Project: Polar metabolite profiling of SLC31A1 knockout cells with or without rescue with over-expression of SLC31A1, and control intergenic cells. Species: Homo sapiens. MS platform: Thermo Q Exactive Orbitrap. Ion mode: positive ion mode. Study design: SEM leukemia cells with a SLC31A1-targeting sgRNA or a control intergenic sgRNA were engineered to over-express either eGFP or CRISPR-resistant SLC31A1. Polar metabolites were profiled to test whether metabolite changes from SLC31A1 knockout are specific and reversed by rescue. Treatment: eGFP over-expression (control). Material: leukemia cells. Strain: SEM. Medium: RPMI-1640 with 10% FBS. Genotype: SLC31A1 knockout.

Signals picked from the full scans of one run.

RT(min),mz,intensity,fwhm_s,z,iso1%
5.63,159.076,6.8e6,14,1,8
5.74,221.092,5.9e6,19,1,12
5.74,192.087,5.6e6,19,1,8
5.76,204.123,4.5e7,24,1,10
5.76,271.038,6.3e6,24,1,10
5.76,157.061,6.0e6,33,1,7
5.76,760.586,3.5e6,57,1,48
5.92,86.096,5.2e7,5,-,-
5.95,187.071,4.7e6,19,1,10
5.95,162.076,4.1e6,27,-,-
5.98,86.096,6.1e7,16,1,5
6.00,118.091,3.8e6,22,-,-
6.03,118.086,5.0e8,22,1,5
6.03,119.090,2.8e7,14,1,3
6.03,92.110,1.6e7,40,-,-
6.03,231.098,5.1e6,30,1,12
6.21,155.054,1.1e7,17,1,3
6.21,133.072,1.0e7,16,1,4
6.29,159.076,1.0e8,10,-,-
6.29,90.055,2.9e7,11,-,-
6.37,156.072,5.5e7,21,-,-
6.37,150.058,5.4e7,22,1,6
6.37,188.071,2.6e7,17,1,12
6.37,205.097,2.4e7,19,1,11
6.37,138.049,1.6e7,22,-,-
6.37,133.032,1.4e7,22,1,5
6.37,104.053,4.0e6,16,1,5
6.40,109.063,3.5e6,22,-,-
6.40,104.071,3.4e6,49,-,-
6.48,120.065,8.8e6,37,-,-
6.48,83.060,5.1e6,99,-,-
6.48,125.071,3.5e6,22,1,7
6.51,102.055,1.2e7,33,1,4
6.51,90.091,7.9e6,11,1,6
6.58,90.055,4.6e7,24,1,3
6.58,143.081,6.0e6,21,1,6
6.58,125.071,3.7e6,24,-,-
6.58,155.081,3.3e6,37,1,10
6.61,73.065,1.2e7,14,1,5
6.64,159.076,1.2e8,25,1,7
6.64,141.066,9.4e7,18,1,6
6.64,123.055,8.6e6,19,1,6
6.80,227.086,5.1e6,16,1,6
6.90,161.092,4.9e6,29,1,7
6.93,104.071,6.3e6,29,1,4
6.93,219.098,4.2e6,11,1,9
6.93,146.165,3.5e6,33,-,-
6.96,241.079,4.2e6,10,1,8
6.98,436.143,8.4e6,8,1,16
6.98,171.113,7.3e6,196,1,9
6.98,203.139,6.2e6,22,1,10
6.98,211.069,4.4e6,8,-,-
7.01,127.050,5.0e7,8,1,5
7.01,143.045,4.7e7,8,1,6
7.01,125.035,3.1e7,8,1,5
7.01,166.061,2.4e7,8,1,7
7.01,171.076,2.0e7,6,1,8
7.01,109.040,1.4e7,8,1,6
7.01,187.071,7.7e6,10,1,6
7.01,205.118,6.7e6,6,1,8
7.01,190.107,6.1e6,13,1,7
7.01,113.035,5.8e6,8,-,-
7.01,130.050,5.6e6,10,1,5
7.01,199.071,5.0e6,10,1,8
7.01,148.097,3.9e6,18,1,6
7.04,157.061,2.1e7,13,1,7
7.04,139.050,1.2e7,10,1,6
7.04,191.103,1.1e7,10,1,7
7.04,194.048,3.7e6,16,-,-
7.09,132.102,6.3e6,29,-,-
7.12,170.092,4.6e7,13,1,8
7.12,124.087,7.0e6,16,1,6
7.12,74.096,4.3e6,41,-,-
7.12,111.055,3.5e6,16,1,7
7.14,118.086,8.4e7,11,1,6
7.14,124.100,4.3e7,13,-,-
7.14,72.081,1.2e7,13,1,6
7.14,77.091,9.8e6,13,-,-
7.14,88.076,9.4e6,10,1,4
7.14,230.186,4.9e6,24,1,12
7.14,128.082,3.5e6,11,-,-
7.22,116.071,5.9e8,6,-,-
7.22,120.065,1.5e7,11,1,6
7.25,122.084,7.5e7,6,-,-
7.25,116.074,3.5e6,6,-,-
7.30,156.102,4.2e6,19,-,-
7.33,155.045,4.4e6,30,1,9
7.35,116.075,9.6e6,17,1,11
7.35,116.067,9.0e6,17,-,-
7.35,117.067,4.5e6,19,1,8
7.35,121.081,4.2e6,21,-,-
7.35,75.076,4.2e6,21,-,-
7.38,116.071,1.3e9,13,1,6
7.38,122.084,1.0e8,11,-,-
7.38,158.092,4.3e6,19,-,-
7.41,70.065,2.6e7,6,1,7
7.41,116.075,9.0e6,13,1,11
7.41,116.038,3.2e6,14,-,-
7.46,116.066,9.7e6,17,-,-
7.46,116.076,4.9e6,10,-,-
